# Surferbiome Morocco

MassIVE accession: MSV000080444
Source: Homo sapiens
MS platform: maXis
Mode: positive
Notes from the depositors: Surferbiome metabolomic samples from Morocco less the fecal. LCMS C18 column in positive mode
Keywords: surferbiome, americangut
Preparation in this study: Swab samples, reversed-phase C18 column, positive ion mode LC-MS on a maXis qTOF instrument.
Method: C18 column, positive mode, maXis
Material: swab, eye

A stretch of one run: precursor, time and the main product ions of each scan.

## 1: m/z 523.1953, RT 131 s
115.0405/6
155.0324/6
164.0775/7
167.0554/6
176.1291/6
185.0819/6
200.0220/6
205.0432/6
209.0813/26
210.0892/7
225.1148/6
226.1599/9
238.0913/7
245.1421/7
252.1096/6
258.0845/6
261.1336/8
263.0935/6
280.1499/6
281.1422/11
283.1531/11
296.1071/6
298.1400/7
302.1312/6
317.1961/6
323.1440/6
323.1846/6
324.1548/6
337.1086/100
337.1704/6
338.1101/17
338.1567/12
361.1241/9
371.0850/7
416.1352/8
431.7528/6

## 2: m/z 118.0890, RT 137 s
117.0935/31
117.9713/26
118.0874/100
118.1186/36

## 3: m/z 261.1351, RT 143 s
95.0503/32
95.0884/31
97.0317/35
97.0728/32
101.0493/30
101.0638/35
109.0673/35
117.0706/33
122.0499/31
123.0848/54
125.0660/38
133.0661/31
137.1021/35
141.0969/32
147.0809/40
148.1194/40
151.0791/54
163.0742/34
165.1317/39
169.0863/63
187.1013/41
189.0960/31
189.1290/37
199.1040/31
207.1396/46
209.1566/57
214.1861/32
225.1139/72
225.1472/54
226.1153/33
243.1254/100
244.1361/33
244.1797/36
245.1392/75
250.1002/41
261.1313/55

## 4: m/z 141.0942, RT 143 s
95.0530/25
95.0880/67
97.0666/35
98.9858/27
118.0535/41
123.0512/38
123.0847/31
125.0993/22
141.0944/100

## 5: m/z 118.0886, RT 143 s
112.9015/6
118.0887/100

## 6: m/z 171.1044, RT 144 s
80.8905/4
83.0882/11
84.9613/32
99.0471/25
107.0896/33
110.0681/37
111.0869/40
111.1070/47
121.0637/37
125.1003/41
127.0365/10
135.0838/71
137.8829/35
139.0407/31
143.1110/20
149.0619/49
150.0610/44
152.0791/38
153.0954/100
153.1209/42
154.0662/10
154.0983/29
154.9731/34
155.1117/44
157.0462/41
159.0734/47
168.0770/53

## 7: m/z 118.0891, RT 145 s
99.1005/13
113.8751/16
118.0886/100

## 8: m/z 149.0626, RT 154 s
77.0871/3
80.9530/3
88.0263/3
93.0744/2
98.9777/2
104.0869/3
105.0358/11
106.0378/2
106.1330/2
107.0507/5
113.1359/3
115.9676/2
116.0018/2
121.0635/2
123.0818/2
124.9907/2
125.0368/3
128.0106/2
134.0422/2
143.0015/2
146.0555/5
149.0629/100

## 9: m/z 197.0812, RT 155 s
85.1042/12
95.0862/13
97.1021/9
99.0450/10
108.0357/11
112.9605/10
123.0830/10
135.0544/13
135.1203/11
140.0550/9
148.0538/14
150.0955/15
151.0426/11
151.0804/12
154.0367/13
155.0001/9
157.0585/11
161.0974/10
163.0435/10
175.0650/13
176.0156/9
177.0351/14
177.1779/9
178.0813/25
179.0296/11
179.1124/14
180.1084/9
181.0513/9
181.0888/11
181.1209/11
185.0585/11
187.0761/11
189.0850/11
191.8310/9
197.0802/100

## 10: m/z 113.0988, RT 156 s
85.0694/8
95.0877/100
95.9167/12
96.0939/15
113.0972/67

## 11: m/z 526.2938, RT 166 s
123.0465/7
128.0465/8
134.0836/6
151.0408/23
167.0410/7
169.0514/9
175.0810/7
181.0507/27
182.0638/7
185.0827/20
202.1024/6
203.0752/6
219.1045/23
224.9625/7
237.1261/11
254.1270/7
265.1031/16
267.1241/10
267.1568/14
269.0951/6
281.1402/16
282.1093/10
283.1547/17
284.1496/8
293.0951/7
297.1177/7
307.1512/16
313.0987/9
314.0701/6
325.1968/6
337.1057/7
337.1373/7
340.1551/9
342.1524/7
386.1179/7
526.2922/100

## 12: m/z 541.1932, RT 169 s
140.0490/5
142.8755/5
151.0437/5
163.0383/4
181.0518/100
182.0533/5
189.0924/4
197.1073/4
199.0636/7
205.0886/5
208.0713/5
211.0970/8
219.1019/9
223.0966/5
243.1624/4
281.1407/6
283.1542/12
289.1084/6
307.1235/4
323.1478/5
325.0936/8
331.1552/5
337.1034/5
343.1036/24
344.1066/6
505.1630/4
521.2251/4
539.2728/9

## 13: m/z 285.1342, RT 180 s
81.0694/13
85.0336/16
99.0510/26
110.0931/13
111.0813/15
119.0880/15
123.0467/13
125.0633/32
127.0791/13
129.0587/17
135.0915/13
139.1110/15
140.0810/13
152.0791/26
157.1210/13
165.1648/14
171.1265/14
180.1156/15
195.1102/14
207.1465/23
209.1203/16
214.0871/15
221.0994/26
221.1069/14
223.1400/14
233.1303/14
235.1225/13
236.1722/13
249.1478/25
251.1543/13
253.0939/13
263.0968/13
267.1250/15
267.1604/16
269.1397/53
285.1332/100

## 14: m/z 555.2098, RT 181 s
97.0277/6
124.0875/5
151.0417/6
155.0696/7
157.1035/5
163.0741/7
164.0849/5
181.0528/100
182.0556/19
183.0594/6
193.0867/6
195.1012/7
199.0624/15
201.0495/5
228.0412/5
251.1291/5
252.0939/5
267.1568/6
278.1838/5
286.1742/5
291.1231/7
293.1445/6
307.1482/6
309.1597/6
324.1600/5
325.0942/8
337.1079/9
338.1113/10
340.1313/5
343.1040/42
344.1105/8
371.1250/5
373.1635/7
409.6686/5
419.2106/5
553.2950/7

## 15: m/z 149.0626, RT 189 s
93.0322/5
95.0892/6
105.0357/41
106.0372/5
121.1030/4
122.0278/4
130.0065/5
149.0627/100

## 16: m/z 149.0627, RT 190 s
91.0547/4
105.0355/16
107.0526/4
129.1333/4
131.0923/3
149.0627/100

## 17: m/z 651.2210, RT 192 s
267.1201/5
278.1808/5
307.1567/4
309.1711/5
333.1008/4
335.1872/13
336.1912/5
337.1078/100
337.1655/5
338.1120/14
339.1241/4
339.1776/4
353.1937/6
366.1928/4
569.2052/4

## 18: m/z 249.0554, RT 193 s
99.0472/32
109.0694/23
118.0881/19
121.0703/20
139.0807/18
143.0731/18
147.1233/22
149.1033/31
153.0933/22
161.0952/17
164.1472/19
171.1033/34
171.1267/20
180.1407/19
185.0832/27
193.1634/31
198.0592/28
204.1763/31
205.1118/26
208.0431/16
208.1113/21
213.0560/20
213.1199/27
215.0278/18
215.0744/22
216.1485/19
219.1014/30
228.9609/16
230.0735/29
231.1413/23
231.1981/23
232.1360/16
232.1754/26
233.1652/20
239.0895/26
249.0556/100

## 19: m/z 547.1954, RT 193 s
233.0798/20
335.1475/5
335.1842/12
337.1080/100
337.1656/5
338.1115/25

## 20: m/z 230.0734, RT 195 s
85.0420/3
95.0486/4
98.0722/4
105.0359/37
106.0379/12
139.0759/3
145.0198/5
147.1147/3
149.0618/38
150.0649/75
153.0932/5
160.9950/10
161.9982/3
163.0276/7
165.0933/3
179.0028/18
184.0138/4
193.1283/6
197.0141/11
207.0608/5
211.0959/5
212.1044/18
215.0255/6
216.0315/4
230.0734/100

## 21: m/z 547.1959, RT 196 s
207.1079/5
233.0816/13
335.1857/5
337.1083/100
337.2016/6
338.1107/21
339.1160/5

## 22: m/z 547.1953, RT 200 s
233.0813/13
234.0851/5
337.1071/100
338.1079/23

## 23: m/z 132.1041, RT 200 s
86.0988/65
87.1000/18
113.9727/13
117.0705/14
132.1049/100

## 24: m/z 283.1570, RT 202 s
99.0453/26
101.0642/33
111.1196/23
121.0998/24
123.0814/37
125.0971/29
127.0724/23
137.0952/28
143.1087/25
153.0908/26
161.1027/24
161.1324/26
177.0919/28
183.1051/27
184.0731/25
185.0642/29
187.1002/27
187.1422/26
189.0967/26
191.0569/25
197.1203/30
209.1167/28
225.0763/24
237.1938/31
238.1407/30
245.7840/24
247.1339/39
248.1299/27
248.1675/28
249.1472/24
249.1965/31
253.1873/25
265.1467/100
266.1768/30
267.1233/37
281.1359/28

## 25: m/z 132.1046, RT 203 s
75.0502/15
86.0274/13
86.0997/37
87.1040/10
91.0566/16
132.1049/100

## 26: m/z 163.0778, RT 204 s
105.0358/63
107.0732/22
107.0897/15
121.0441/26
121.9776/21
126.1063/22
131.0537/27
133.0478/6
134.8330/23
135.0478/22
145.1013/23
154.0417/24
163.0793/100

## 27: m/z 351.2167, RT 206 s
79.0579/8
81.0731/7
93.0726/7
99.0492/7
109.0694/11
121.0638/6
137.0347/7
141.0923/13
161.1032/7
170.0622/7
175.1355/7
185.0994/7
189.0115/7
195.1105/6
197.0478/7
199.1238/6
200.1151/7
206.0952/7
213.1162/7
235.0618/8
235.0944/8
237.1112/7
239.0957/7
242.1545/6
251.1227/6
256.1533/7
267.0583/7
273.1773/9
297.1958/7
310.0573/6
332.2332/8
333.2053/8
334.3154/7
349.1656/10
349.1978/21
351.2180/100

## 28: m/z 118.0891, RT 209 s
89.0663/40
118.0918/100

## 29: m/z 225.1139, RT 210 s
75.1051/13
83.0863/14
85.0272/15
93.9817/14
94.0781/14
97.0649/14
99.0453/13
105.0362/15
107.0854/15
109.0296/26
109.1024/15
113.0619/13
123.0434/14
127.0768/26
127.1126/12
133.1043/21
137.0985/15
139.1133/13
143.0861/15
143.1133/13
146.0748/14
151.1131/24
159.0829/13
179.1080/25
184.0729/16
185.0877/13
187.0808/17
189.0937/15
190.0895/13
197.1209/27
207.1034/15
208.1030/21
209.1568/16
216.0956/18
218.1018/16
225.1139/100

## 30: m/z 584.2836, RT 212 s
83.0546/11
137.0611/8
165.0915/11
167.1110/10
177.0564/10
181.1103/10
184.0752/100
185.0774/11
186.1148/9
206.0892/9
207.0664/9
209.0845/13
214.0522/8
231.1091/8
247.1300/9
267.1588/15
291.1692/9
292.0789/8
296.1595/9
301.1065/9
335.0096/9
337.1068/10
381.1950/8
391.1736/12
402.2233/9
426.2401/10
468.2412/13
471.7707/8
473.9882/9
509.5424/9
514.3234/8
547.2842/10
565.3026/12
581.3177/14
581.3538/24
584.2806/56

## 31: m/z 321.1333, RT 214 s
86.0716/8
95.0912/8
97.1032/7
98.0604/10
107.0875/7
121.1096/8
123.0842/7
135.0846/7
159.1231/9
163.1160/8
165.1367/7
166.0780/7
169.1249/7
173.1322/9
176.0791/7
189.0934/7
191.1124/8
201.0467/9
218.1989/10
223.1241/8
234.1177/9
234.1934/16
258.0974/9
271.0850/7
284.1936/7
285.1629/8
285.2166/8
287.1266/7
292.0993/7
295.0966/8
299.1157/7
302.2212/9
303.1134/8
305.1865/8
319.1497/20
321.1334/100

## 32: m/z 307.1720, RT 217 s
99.0510/20
106.0758/19
107.0508/43
109.1025/19
115.0746/18
121.1063/41
131.0513/56
133.0670/30
141.1063/17
142.0784/17
147.0835/41
155.1116/21
156.8644/22
159.0780/24
167.0760/37
167.1094/17
173.0961/58
175.1097/19
185.0992/27
187.1175/33
188.1160/26
201.1256/19
205.1287/17
219.0777/17
229.1086/17
245.1142/19
251.1690/30
273.1805/29
284.1400/22
287.1670/21
287.2074/19
289.1511/21
290.1833/17
305.1586/25
305.1906/36
307.1707/100

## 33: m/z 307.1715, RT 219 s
105.0709/29
107.0506/33
107.0875/28
109.0672/34
111.0839/30
121.1036/63
123.0886/54
127.0746/58
127.1037/31
132.0910/26
145.0676/26
146.1133/33
147.0833/43
148.1217/26
158.0442/30
159.0827/30
173.0980/55
179.1149/26
179.1388/31
184.0757/30
189.1016/29
189.1590/28
193.0859/34
209.1540/38
233.1212/45
233.1546/27
239.1447/28
247.0913/28
265.1418/31
273.1488/26
279.1162/31
288.1245/31
289.1207/32
291.1515/27
305.1726/26
307.1701/100

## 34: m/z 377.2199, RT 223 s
91.0565/14
98.1017/22
101.0612/18
119.0880/12
123.0829/14
125.0971/19
126.0682/13
145.0915/12
149.0630/27
154.1328/13
163.0208/13
165.0958/13
165.1290/15
171.1034/16
179.0962/15
184.0784/16
187.9389/13
193.1660/13
209.1302/14
217.1053/13
223.0736/13
226.1517/23
244.0417/13
245.1408/100
246.1485/24
285.2032/14
285.2636/14
314.0636/13
318.1597/16
333.1784/15
341.1953/15
343.2053/13
359.2066/14
361.2301/15
375.1758/27
375.2109/15

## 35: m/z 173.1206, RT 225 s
91.0566/19
94.0763/26
95.0860/35
99.0808/9
109.1011/43
113.0621/27
117.0728/24
119.0903/44
127.1128/26
131.9518/8
137.0957/39
150.0149/18
155.0747/13
155.1086/100
155.1366/24
156.1139/18
157.1884/12
159.1157/21

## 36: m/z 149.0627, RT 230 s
77.0383/2
88.9313/2
105.0368/17
105.0872/1
106.0379/3
106.8511/1
108.0937/3
112.9860/3
131.0513/2
131.0888/2
145.8396/2
147.0929/2
149.0623/100

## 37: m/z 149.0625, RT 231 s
105.0358/16
113.9515/2
126.9828/3
128.8465/2
134.0424/2
144.9814/2
149.0626/100

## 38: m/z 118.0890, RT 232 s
80.4442/7
105.6851/17
108.3729/21
118.0892/100

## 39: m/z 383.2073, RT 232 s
93.0711/54
99.0469/41
119.0924/27
127.0791/48
155.1077/26
174.0697/26
179.1078/37
181.0809/36
191.1051/32
193.0887/25
193.1274/25
205.1544/34
210.1844/27
213.0791/28
221.0836/25
228.0893/29
243.0677/26
243.1049/28
248.0973/26
283.1555/26
295.1463/28
322.1290/26
337.1665/28
341.1720/30
347.1422/27
349.1997/30
350.2007/34
351.2149/33
363.2180/32
365.2373/39
365.2649/28
367.2153/31
367.2403/40
381.1881/90
381.2278/38
383.2063/100

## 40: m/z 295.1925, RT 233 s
95.0884/38
97.1030/44
99.0800/60
118.9971/39
125.0616/43
131.0537/38
133.1074/40
151.0807/33
155.1069/37
181.1078/32
181.1297/39
182.9826/32
189.0908/38
196.8274/38
201.1681/36
208.1033/36
209.1194/100
209.1447/37
215.1852/41
219.0750/42
220.0794/34
220.1472/32
222.1040/41
224.0993/35
237.1510/32
259.1714/35
261.1470/35
276.0729/34
277.1864/40
277.2254/62
279.1403/41
279.1673/35
279.2029/33
286.0669/37
293.1333/39
293.2035/34
